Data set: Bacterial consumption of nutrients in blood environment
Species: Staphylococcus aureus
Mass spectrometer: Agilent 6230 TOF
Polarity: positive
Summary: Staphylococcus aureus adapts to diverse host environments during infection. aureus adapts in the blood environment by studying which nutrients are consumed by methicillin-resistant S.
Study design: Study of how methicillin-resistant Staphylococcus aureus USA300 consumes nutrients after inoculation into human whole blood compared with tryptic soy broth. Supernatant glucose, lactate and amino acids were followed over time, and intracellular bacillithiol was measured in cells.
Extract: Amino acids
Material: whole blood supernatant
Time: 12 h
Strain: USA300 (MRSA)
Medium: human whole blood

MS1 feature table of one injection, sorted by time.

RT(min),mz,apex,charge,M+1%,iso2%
15.71,272.090,1.0e4,-,-,-
15.71,302.129,8.5e3,-,-,-
15.71,254.100,7.3e3,-,-,-
15.71,362.984,6.7e3,-,-,-
15.73,127.069,3.2e4,-,-,-
15.73,248.087,1.4e4,-,-,-
15.73,205.054,1.4e4,-,-,-
15.73,158.082,1.1e4,-,-,-
15.73,176.042,1.0e4,-,-,-
15.73,171.077,9.7e3,-,-,-
15.73,142.077,8.9e3,-,-,-
15.73,68.996,8.5e3,-,-,-
15.73,147.006,7.3e3,-,-,-
15.73,293.041,7.2e3,-,-,-
15.73,77.509,7.2e3,-,-,-
15.73,204.039,6.5e3,-,-,-
15.74,208.051,3.6e4,-,-,-
15.74,322.184,1.6e4,-,-,-
15.74,56.975,1.1e4,-,-,-
15.74,172.084,9.1e3,-,-,-
15.76,237.104,1.5e4,-,-,-
15.76,313.995,1.2e4,-,-,-
15.76,149.582,1.1e4,-,-,-
15.76,232.105,1.1e4,-,-,-
15.76,315.030,1.1e4,-,-,-
15.76,172.086,9.4e3,-,-,-
15.78,228.099,2.8e4,-,-,-
15.78,246.061,2.3e4,-,-,-
15.78,233.076,1.4e4,-,-,-
15.78,188.056,1.2e4,-,-,-
15.78,252.988,1.2e4,-,-,-
15.78,192.058,1.0e4,-,-,-
15.78,113.048,9.1e3,-,-,-
15.78,179.540,9.0e3,-,-,-
15.78,272.967,8.6e3,-,-,-
15.78,277.098,8.4e3,-,-,-
15.78,192.097,7.1e3,-,-,-
15.79,241.101,3.6e4,-,-,-
15.79,76.034,1.6e4,-,-,-
15.79,302.971,1.1e4,-,-,-
15.79,159.074,6.8e3,-,-,-
15.81,263.087,1.9e4,-,-,-
15.81,189.060,7.0e3,-,-,-
15.83,215.107,1.6e4,-,-,-
15.83,271.094,1.5e4,-,-,-
15.83,378.951,1.5e4,-,-,-
15.83,262.094,1.2e4,-,-,-
15.83,362.980,7.4e3,-,-,-
15.83,345.014,6.7e3,-,-,-
15.84,203.062,1.9e4,-,-,-
15.84,322.189,1.6e4,-,-,-
15.84,307.122,1.0e4,-,-,-
15.84,285.094,1.0e4,-,-,-
15.84,104.060,7.5e3,-,-,-
15.86,277.096,7.3e3,-,-,-
15.86,362.984,7.2e3,-,-,-
15.86,352.958,6.6e3,-,-,-
15.88,305.112,1.1e4,-,-,-
15.89,112.554,1.3e4,-,-,-
15.89,170.077,1.2e4,-,-,-
15.89,216.078,7.7e3,-,-,-
15.91,273.078,1.0e4,-,-,-
15.91,219.132,7.2e3,-,-,-
15.93,233.056,1.7e4,-,-,-
15.93,189.057,8.0e3,-,-,-
15.96,241.098,3.4e4,-,-,-
15.96,279.092,1.3e4,-,-,-
15.98,278.215,1.8e4,-,-,-
15.99,182.102,2.3e4,-,-,-
15.99,262.086,1.1e4,-,-,-
16.01,144.119,1.6e4,-,-,-
16.01,273.072,9.3e3,-,-,-
16.01,321.030,8.6e3,-,-,-
16.01,322.243,7.5e3,-,-,-
16.03,520.343,7.2e3,-,-,-
16.04,271.104,1.7e4,-,-,-
16.04,291.095,1.1e4,-,-,-
16.08,249.090,8.9e3,-,-,-
16.09,305.111,1.2e4,-,-,-
16.11,285.099,9.8e3,-,-,-
16.11,236.085,8.7e3,-,-,-
16.14,235.083,1.0e4,-,-,-
16.16,210.106,1.9e4,-,-,-
16.16,200.022,1.5e4,-,-,-
16.16,142.072,8.8e3,-,-,-
16.16,192.101,6.5e3,-,-,-
16.18,171.074,9.5e3,-,-,-
16.18,251.112,8.1e3,-,-,-
16.18,104.061,7.0e3,-,-,-
16.19,104.106,1.5e4,-,-,-
16.19,252.989,8.8e3,-,-,-
16.21,241.094,3.3e4,-,-,-
16.21,175.032,8.7e3,-,-,-
16.21,219.057,8.5e3,-,-,-
16.23,203.059,1.5e4,-,-,-
16.23,316.976,7.0e3,-,-,-
16.24,182.106,2.2e4,-,-,-
16.24,337.053,1.2e4,-,-,-
16.24,273.080,9.3e3,-,-,-
16.24,142.071,9.2e3,-,-,-
16.24,113.044,7.1e3,-,-,-
16.26,159.006,1.7e4,-,-,-
16.26,322.185,1.7e4,1,31,-
16.26,223.091,1.3e4,-,-,-
16.28,262.090,1.1e4,-,-,-
16.28,235.083,1.0e4,-,-,-
16.28,189.059,7.4e3,-,-,-
16.29,315.030,8.4e3,-,-,-
16.29,147.002,6.9e3,-,-,-
16.31,273.075,9.3e3,-,-,-
16.34,115.080,1.3e4,-,-,-
16.34,84.995,1.2e4,-,-,-
16.34,192.058,8.9e3,-,-,-
16.36,337.057,1.1e4,-,-,-
16.38,171.078,1.1e4,-,-,-
16.38,321.027,7.8e3,-,-,-
16.38,204.026,7.6e3,-,-,-
16.38,216.083,7.4e3,-,-,-
16.41,222.108,1.2e4,-,-,-
16.43,134.085,2.0e4,-,-,-
16.43,302.973,8.3e3,-,-,-
16.44,200.049,1.2e4,-,-,-
16.46,113.046,8.7e3,-,-,-
16.48,273.078,9.2e3,-,-,-
16.49,149.580,1.1e4,-,-,-
16.49,112.552,1.1e4,-,-,-
16.49,285.100,1.1e4,-,-,-
16.51,104.105,1.4e4,-,-,-
16.51,305.112,1.2e4,-,-,-
16.51,277.099,7.9e3,-,-,-
16.53,204.030,7.4e3,-,-,-
16.53,192.104,6.6e3,-,-,-
16.54,228.094,2.1e4,-,-,-
16.54,278.212,1.9e4,-,-,-
16.54,413.227,7.5e3,-,-,-
16.54,189.060,6.9e3,-,-,-
16.54,219.138,6.8e3,-,-,-
16.56,307.121,1.2e4,-,-,-
16.56,171.081,1.1e4,-,-,-
16.58,113.050,7.1e3,-,-,-
16.59,520.343,7.1e3,-,-,-
16.61,215.110,1.7e4,-,-,-
16.61,142.069,9.6e3,-,-,-
16.63,209.184,8.1e3,-,-,-
16.63,235.164,7.4e3,-,-,-
16.64,112.554,1.2e4,-,-,-
16.66,262.086,1.2e4,-,-,-
16.66,192.057,9.3e3,-,-,-
16.66,276.082,8.5e3,-,-,-
16.69,302.970,8.7e3,-,-,-
16.69,315.023,8.5e3,-,-,-
16.71,188.059,1.5e4,-,-,-
16.73,182.991,1.9e4,-,-,-
16.73,104.106,1.6e4,-,-,-
16.73,233.073,1.4e4,-,-,-
16.73,200.050,1.1e4,-,-,-
16.73,252.992,6.8e3,-,-,-
16.76,352.956,7.4e3,-,-,-
16.78,221.112,2.3e4,-,-,-
16.78,273.079,9.4e3,-,-,-
16.78,113.049,9.0e3,-,-,-
16.79,134.085,2.1e4,-,-,-
16.79,200.006,2.0e4,-,-,-
16.79,251.113,1.1e4,-,-,-
16.79,216.079,7.7e3,-,-,-
16.79,179.543,7.0e3,-,-,-
16.81,149.578,1.1e4,-,-,-
16.81,56.974,1.1e4,-,-,-
16.81,171.080,1.1e4,-,-,-
16.81,199.081,8.9e3,-,-,-
16.83,283.105,1.7e4,-,-,-
16.83,172.086,9.8e3,-,-,-
16.83,175.028,9.5e3,-,-,-
16.83,178.122,8.5e3,-,-,-
16.83,199.076,8.2e3,-,-,-
16.83,189.062,7.2e3,-,-,-
16.83,147.002,6.5e3,-,-,-
16.84,172.031,1.1e4,-,-,-
16.84,146.575,7.2e3,-,-,-
16.84,268.125,6.6e3,-,-,-
16.86,199.127,8.2e3,-,-,-
16.86,192.101,7.1e3,-,-,-
16.86,218.152,6.8e3,-,-,-
16.88,159.007,1.7e4,-,-,-
16.88,248.083,1.3e4,-,-,-
16.89,205.052,1.2e4,-,-,-
16.89,171.077,1.1e4,-,-,-
16.89,142.071,1.0e4,-,-,-
16.91,315.023,7.7e3,-,-,-
16.93,127.032,3.5e4,-,-,-
16.93,204.024,9.0e3,-,-,-
16.93,113.046,8.3e3,-,-,-
16.93,191.059,7.7e3,-,-,-
16.94,241.092,3.4e4,-,-,-
16.94,84.995,1.3e4,-,-,-
16.96,322.185,1.8e4,-,-,-
16.96,322.241,8.7e3,-,-,-
16.98,171.080,1.0e4,-,-,-
16.98,56.977,1.0e4,-,-,-
16.98,337.051,9.8e3,-,-,-
